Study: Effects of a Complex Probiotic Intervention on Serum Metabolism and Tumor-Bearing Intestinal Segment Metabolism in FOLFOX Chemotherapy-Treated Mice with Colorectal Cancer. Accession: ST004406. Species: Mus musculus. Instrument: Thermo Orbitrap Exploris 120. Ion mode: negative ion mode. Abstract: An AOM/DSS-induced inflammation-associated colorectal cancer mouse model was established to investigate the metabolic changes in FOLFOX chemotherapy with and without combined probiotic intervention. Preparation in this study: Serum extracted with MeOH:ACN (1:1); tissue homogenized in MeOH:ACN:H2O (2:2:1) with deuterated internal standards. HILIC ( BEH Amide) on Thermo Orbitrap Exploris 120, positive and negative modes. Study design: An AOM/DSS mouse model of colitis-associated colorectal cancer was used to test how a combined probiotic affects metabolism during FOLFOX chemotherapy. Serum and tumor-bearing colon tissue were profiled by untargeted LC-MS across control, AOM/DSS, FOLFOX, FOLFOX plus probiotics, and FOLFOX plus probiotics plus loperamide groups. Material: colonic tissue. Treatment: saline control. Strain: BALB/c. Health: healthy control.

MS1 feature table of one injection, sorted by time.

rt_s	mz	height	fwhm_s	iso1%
226	349.089	1.3e5	3	-
227	171.006	1.7e6	3	-
227	168.027	1.3e6	5	6
227	231.022	1.2e6	4	7
227	241.011	1.1e6	3	-
227	250.030	8.0e5	5	10
227	237.036	6.3e5	4	-
227	378.053	6.2e5	4	12
227	256.044	4.5e5	5	-
227	266.004	3.6e5	4	-
227	236.004	3.0e5	11	-
227	487.067	2.2e5	5	-
227	359.046	2.0e5	3	-
227	365.057	1.9e5	3	-
227	272.017	1.6e5	5	-
227	381.030	1.6e5	3	-
227	353.036	1.4e5	3	-
227	121.029	1.3e5	93	-
228	380.059	7.7e5	3	-
228	247.092	3.1e5	3	-
228	413.045	3.0e5	3	-
228	250.993	2.8e5	3	-
228	332.034	2.1e5	5	-
228	335.065	2.0e5	3	-
228	460.057	1.6e5	5	-
228	338.046	1.4e5	4	-
228	270.001	1.1e6	4	-
228	301.064	1.0e6	3	10
228	369.066	8.8e5	3	-
228	307.078	5.5e5	7	-
228	388.108	5.4e5	3	-
228	323.045	3.6e5	3	-
228	288.011	3.3e5	3	-
228	391.048	3.0e5	3	-
228	389.131	2.6e5	4	-
228	325.113	2.2e5	3	-
228	329.060	1.9e5	5	-
228	385.041	1.5e5	3	-
229	287.048	1.9e6	4	7
229	88.040	1.8e6	20	3
229	217.007	1.4e6	6	4
229	71.013	4.5e5	10	-
229	203.030	2.4e5	3	-
229	303.022	1.7e5	3	-
229	284.028	1.6e5	3	-
229	72.993	1.5e5	21	-
229	403.193	1.3e5	3	-
229	411.113	1.3e5	5	-
230	300.048	1.8e6	7	10
230	273.037	1.7e6	3	-
230	236.014	1.2e6	6	6
230	300.011	1.0e6	5	7
230	382.099	9.1e5	3	-
230	217.991	6.8e5	7	-
230	251.988	4.9e5	6	-
230	218.967	4.3e5	3	-
230	309.030	4.1e5	5	-
230	288.032	3.7e5	5	11
230	299.064	3.1e5	7	-
230	275.021	3.1e5	5	-
230	331.013	2.8e5	5	-
230	370.014	2.2e5	3	-
230	238.989	2.0e5	6	-
230	333.991	2.0e5	7	-
230	138.979	2.0e5	3	-
230	300.969	1.9e5	3	-
230	373.985	1.6e5	3	-
230	400.020	1.5e5	5	-
230	321.129	1.5e5	3	-
230	325.004	1.5e5	3	-
230	289.016	1.3e5	4	-
230	214.020	1.3e5	7	-
230	349.053	1.3e6	7	9
230	267.985	6.3e5	3	-
230	154.012	4.5e5	6	-
230	318.017	4.5e5	6	-
230	223.019	2.5e5	10	-
230	400.061	2.5e5	5	-
230	285.048	1.8e5	7	-
230	236.998	1.3e5	5	-
230	181.009	1.3e5	9	-
231	317.074	5.0e5	6	13
231	241.022	4.2e5	3	-
231	160.061	2.3e5	3	-
231	269.006	1.7e5	9	-
231	263.004	1.6e5	3	-
231	246.980	1.5e5	9	-
232	301.032	9.5e5	9	8
232	322.066	7.1e5	3	-
232	303.059	4.9e5	3	-
232	373.100	4.9e5	3	-
232	286.032	4.6e5	9	10
232	404.069	3.9e5	3	-
232	395.082	3.7e5	3	-
232	268.022	3.3e5	9	-
232	417.064	2.6e5	3	-
232	345.032	2.5e5	9	-
232	240.063	2.5e5	2	-
232	305.021	2.2e5	8	-
232	325.040	1.4e5	4	-
232	133.026	1.3e5	7	-
232	217.082	4.5e5	3	-
232	304.043	2.7e5	7	-
233	146.965	1.7e6	8	-
233	254.014	1.1e6	10	8
233	235.953	3.8e5	6	-
233	328.057	3.4e5	7	-
233	428.057	2.9e5	4	-
233	143.991	2.7e5	8	-
233	283.027	1.9e5	8	-
233	299.005	1.6e5	7	-
234	346.054	1.8e6	5	11
234	219.998	1.3e6	3	-
234	211.012	8.9e5	3	-
234	353.035	3.5e5	2	-
234	282.994	3.1e5	3	-
234	332.110	1.9e5	4	-
234	304.975	1.8e5	3	-
234	235.972	1.6e5	3	-
234	272.053	1.5e5	5	-
234	534.095	1.6e6	3	21
234	308.055	1.5e6	3	-
234	233.077	1.3e6	3	-
234	302.001	8.9e5	6	-
234	133.017	6.3e5	3	-
234	317.975	3.7e5	7	-
234	133.021	2.6e5	3	-
234	240.870	2.4e5	6	-
234	225.051	2.2e5	3	-
234	330.037	2.0e5	2	-
234	238.869	1.8e5	6	-
234	384.004	1.8e5	4	-
234	367.055	1.8e5	7	-
234	237.870	1.6e5	5	-
234	523.010	1.5e5	4	-
234	234.871	1.5e5	5	-
234	350.003	1.3e5	3	-
235	362.022	9.3e5	5	7
235	343.015	7.0e5	5	-
235	270.001	6.8e5	4	-
235	577.020	6.8e5	3	13
235	377.997	6.6e5	5	-
235	235.991	6.4e5	6	-
235	413.056	5.6e5	3	-
235	583.028	5.5e5	3	-
235	274.103	4.6e5	3	-
235	272.088	4.2e5	4	-
235	364.996	3.6e5	5	-
235	444.025	3.3e5	6	-
235	327.000	3.0e5	7	-
235	842.072	3.0e5	3	-
235	605.099	2.8e5	3	-
235	435.038	2.7e5	3	-
235	858.046	2.2e5	3	-
235	399.979	2.1e5	6	-
235	380.970	2.1e5	5	-
235	386.032	1.7e5	8	-
235	331.053	1.7e5	6	-
235	243.061	1.7e5	3	-
235	328.235	1.6e5	112	-
235	279.034	1.5e5	12	-
235	587.102	1.4e5	4	-
236	561.046	1.5e6	3	15
236	295.993	1.4e6	5	7
236	213.016	8.2e5	3	-
236	798.109	8.0e5	3	-
236	555.038	7.9e5	3	19
236	314.964	6.9e5	7	16
236	196.985	6.6e5	4	-
236	820.090	5.7e5	3	-
236	305.044	4.9e5	6	-
236	202.035	4.4e5	3	-
236	776.128	3.9e5	3	-
236	582.072	3.7e5	3	-
236	565.120	3.2e5	3	-
236	599.002	3.2e5	3	-
236	315.022	3.1e5	3	-
236	836.065	3.1e5	3	-
236	254.990	2.9e5	4	-
236	135.970	2.7e5	23	-
236	486.040	2.6e5	3	-
236	370.014	2.5e5	6	-
236	340.027	2.4e5	4	-
236	254.006	2.2e5	4	-
236	214.995	2.1e5	4	-
236	267.985	2.1e5	7	-
236	357.962	2.1e5	3	-
236	362.047	2.0e5	4	-
236	515.139	1.9e5	3	-
236	256.022	1.8e5	9	-
236	358.989	1.8e5	5	-
236	459.999	1.8e5	5	-
236	681.004	1.4e5	3	-
236	637.039	1.4e5	3	-
236	563.104	1.3e5	3	-
236	362.010	1.3e5	5	-
236	315.011	1.5e6	4	9
236	226.995	1.5e6	5	6
236	658.090	1.4e6	2	-
236	323.027	1.0e6	4	8
